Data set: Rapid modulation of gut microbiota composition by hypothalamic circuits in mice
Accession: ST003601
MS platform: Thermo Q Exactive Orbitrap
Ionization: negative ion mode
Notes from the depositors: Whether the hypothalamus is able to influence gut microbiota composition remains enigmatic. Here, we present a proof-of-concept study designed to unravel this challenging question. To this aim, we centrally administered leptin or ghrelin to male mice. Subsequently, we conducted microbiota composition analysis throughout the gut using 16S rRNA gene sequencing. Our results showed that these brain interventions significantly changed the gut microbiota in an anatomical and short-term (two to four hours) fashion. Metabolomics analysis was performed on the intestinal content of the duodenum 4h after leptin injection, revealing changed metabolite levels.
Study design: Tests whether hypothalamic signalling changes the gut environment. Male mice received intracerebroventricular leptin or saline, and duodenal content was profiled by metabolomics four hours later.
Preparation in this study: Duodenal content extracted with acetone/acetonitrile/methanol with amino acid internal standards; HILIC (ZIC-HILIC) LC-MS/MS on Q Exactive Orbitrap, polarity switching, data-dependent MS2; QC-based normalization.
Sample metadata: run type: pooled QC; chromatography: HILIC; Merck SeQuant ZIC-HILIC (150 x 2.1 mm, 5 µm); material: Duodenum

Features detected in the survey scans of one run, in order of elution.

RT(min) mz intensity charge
8.67 254.0153 7.5e5 -
8.67 364.1879 7.1e5 -
8.67 86.0001 5.8e5 -
8.73 201.1252 2.2e6 1
8.73 80.9752 1.4e6 -
8.73 132.8691 1.2e6 -
8.73 68.9958 6.1e5 -
8.78 91.0044 1.6e8 -
8.78 167.0221 5.7e7 1
8.78 747.5666 5.0e6 1
8.78 230.0170 2.2e6 -
8.78 737.5379 1.4e6 1
8.78 330.2034 8.0e5 1
8.78 437.2170 7.4e5 1
8.78 366.1803 6.5e5 1
8.84 175.0257 5.7e6 1
8.84 226.9969 1.8e6 1
8.84 133.0155 1.3e6 -
8.89 217.0488 1.5e7 1
8.89 256.0593 1.5e7 1
8.89 82.9723 6.8e6 -
8.89 235.1089 1.9e6 1
8.89 130.9585 9.1e5 -
8.89 181.0726 7.2e5 -
8.94 80.9753 2.6e7 -
8.94 82.9723 9.0e6 -
8.94 554.3025 2.6e6 1
8.94 414.2355 1.7e6 -
8.94 564.3311 1.2e6 1
8.94 357.0891 6.5e5 1
9.00 296.6170 1.5e7 2
9.00 594.2411 5.1e6 1
9.00 558.3338 3.5e6 -
9.00 568.3624 1.5e6 -
9.00 61.9884 1.4e6 -
9.00 297.6149 1.1e6 -
9.00 560.3300 1.0e6 -
9.06 556.3183 7.2e5 1
9.11 80.9753 4.1e7 1
9.11 530.3012 1.5e7 1
9.11 540.3296 4.3e6 1
9.11 70.9461 3.0e6 -
9.11 218.9657 2.4e6 1
9.11 72.9432 2.0e6 -
9.11 142.9740 1.8e6 -
9.11 140.9771 1.7e6 -
9.11 195.9768 1.5e6 -
9.11 87.9732 1.4e6 -
9.11 231.1352 1.2e6 -
9.11 193.9797 1.0e6 -
9.11 89.9704 9.6e5 -
9.11 197.9739 7.1e5 -
9.17 217.0488 1.2e7 1
9.17 208.9352 4.6e6 -
9.17 210.9321 1.9e6 -
9.17 148.0450 1.2e6 -
9.17 130.9585 1.2e6 -
9.17 265.1190 9.3e5 -
9.22 91.0044 1.8e8 -
9.22 197.8087 5.8e6 1
9.22 195.8116 4.7e6 1
9.27 215.0335 9.1e7 1
9.27 61.9883 5.1e6 -
9.33 225.0621 1.4e7 1
9.33 179.0571 8.6e6 1
9.33 89.0251 3.2e6 -
9.33 242.0519 2.9e6 1
9.33 132.8691 1.3e6 -
9.33 161.0466 8.7e5 -
9.33 119.0363 7.1e5 -
9.33 192.9931 7.1e5 -
9.38 160.8432 3.4e7 -
9.38 162.8403 3.2e7 1
9.38 255.8221 4.2e6 -
9.38 257.8191 4.0e6 -
9.38 158.8478 2.1e6 -
9.38 259.8158 1.4e6 -
9.38 166.8341 1.0e6 -
9.38 259.1295 9.4e5 1
9.38 316.1878 8.6e5 1
9.38 161.8436 8.0e5 1
9.38 352.1645 7.2e5 -
9.38 199.0384 6.6e5 -
9.43 91.0044 1.7e8 -
9.43 245.0433 4.4e6 1
9.43 117.0206 9.9e5 -
9.49 187.8618 5.0e6 1
9.49 187.1096 1.7e6 1
9.49 130.9585 1.1e6 -
9.49 373.2094 9.3e5 -
9.49 221.9032 8.6e5 -
9.54 221.0936 1.1e6 -
9.54 289.0693 7.9e5 -
9.54 134.8663 7.2e5 -
9.54 514.2839 6.6e5 1
9.60 208.9352 6.1e6 -
9.60 210.9322 2.3e6 -
9.60 209.9347 5.7e5 -
9.60 293.1141 5.6e5 -
9.65 61.9883 1.0e7 -
9.65 82.9724 2.8e6 -
9.65 235.9538 1.8e6 -
9.65 286.9117 7.4e5 -
9.65 68.9958 6.4e5 -
9.70 343.1988 1.1e6 -
9.70 305.0179 1.1e6 -
9.70 379.1752 9.2e5 1
9.70 231.1352 6.3e5 -
9.76 164.8371 4.7e6 -
9.76 217.1197 2.3e6 1
9.76 251.1036 1.2e6 -
9.76 140.9874 1.2e6 -
9.76 258.1455 8.7e5 1
9.76 244.1302 7.7e5 -
9.81 259.1296 5.8e5 -
9.87 215.0335 3.7e7 1
9.87 225.0621 3.1e7 1
9.87 179.0570 1.8e7 1
9.87 61.9883 1.1e7 -
9.87 242.0520 1.0e7 1
9.87 89.0251 4.9e6 1
9.87 124.0086 2.8e6 -
9.87 161.0466 1.9e6 1
9.87 143.0361 1.1e6 -
9.87 101.0254 9.8e5 -
9.87 113.0258 9.4e5 -
9.87 71.0139 7.8e5 -
9.87 288.1563 7.6e5 1
9.92 180.0675 8.6e6 -
9.92 172.9587 1.0e6 -
9.92 322.1408 6.6e5 1
9.92 190.0946 6.3e5 -
10.03 91.0043 2.1e8 -
10.03 132.8690 1.1e6 -
10.03 245.1143 6.8e5 -
10.03 68.9957 5.7e5 -
10.08 162.0783 6.7e6 1
10.08 160.8431 4.1e6 -
10.08 162.8402 3.8e6 -
10.08 187.8618 2.3e6 -
10.08 245.9842 2.3e6 1
10.08 140.9873 1.6e6 -
10.08 251.1038 9.6e5 -
10.08 152.0495 6.8e5 -
10.18 133.0155 6.7e6 1
10.24 231.9320 1.5e7 -
10.24 182.9975 4.7e6 -
10.24 101.0254 3.9e6 -
10.24 232.9315 1.4e6 1
10.24 248.9218 7.3e5 -
10.24 229.9374 7.3e5 -
10.29 152.9969 1.6e6 -
10.29 187.9426 1.5e6 1
10.29 337.0442 9.1e5 -
10.29 128.0366 6.6e5 1
10.34 208.9351 3.1e6 -
10.34 93.0086 2.0e6 -
10.34 185.0228 1.7e6 -
10.40 61.9883 9.1e6 -
10.40 235.9538 3.3e6 -
10.40 254.9816 1.4e6 1
10.40 210.9321 1.3e6 -
10.40 207.0515 9.5e5 -
10.45 120.0137 9.3e5 -
10.45 309.0582 6.2e5 -
10.50 91.0043 2.1e8 -
10.50 366.0800 2.3e6 -
10.56 91.0014 1.4e6 -
10.56 206.1039 1.4e6 1
10.61 217.1198 6.7e5 1
10.66 170.9978 1.4e6 -
10.82 91.0043 2.0e8 1
10.87 128.9609 8.6e7 1
10.87 212.9215 4.3e6 -
10.87 296.8821 4.1e6 1
10.87 380.8436 1.7e6 -
10.87 214.9196 7.1e5 -
10.87 464.8047 6.3e5 -
10.93 207.9693 1.1e7 -
10.93 291.9298 1.8e6 -
10.93 375.8914 1.6e6 -
10.98 124.0086 1.0e8 1
11.09 387.1144 3.1e6 -
11.09 404.1046 1.4e6 -
11.14 61.9883 5.1e6 -
11.14 89.0251 2.4e6 -
11.14 231.9318 2.3e6 -
11.14 186.0391 1.1e6 -
11.14 218.9638 1.0e6 -
11.14 126.9371 1.0e6 -
11.14 172.9587 9.3e5 -
11.14 146.9670 8.6e5 -
11.14 105.0204 8.2e5 -
11.14 214.0394 7.9e5 -
11.14 128.9342 6.8e5 -
11.14 135.0324 6.7e5 -
11.14 274.9734 5.9e5 -
11.19 118.0523 2.9e7 1
11.19 123.0627 3.7e6 -
11.19 140.9873 7.7e5 -
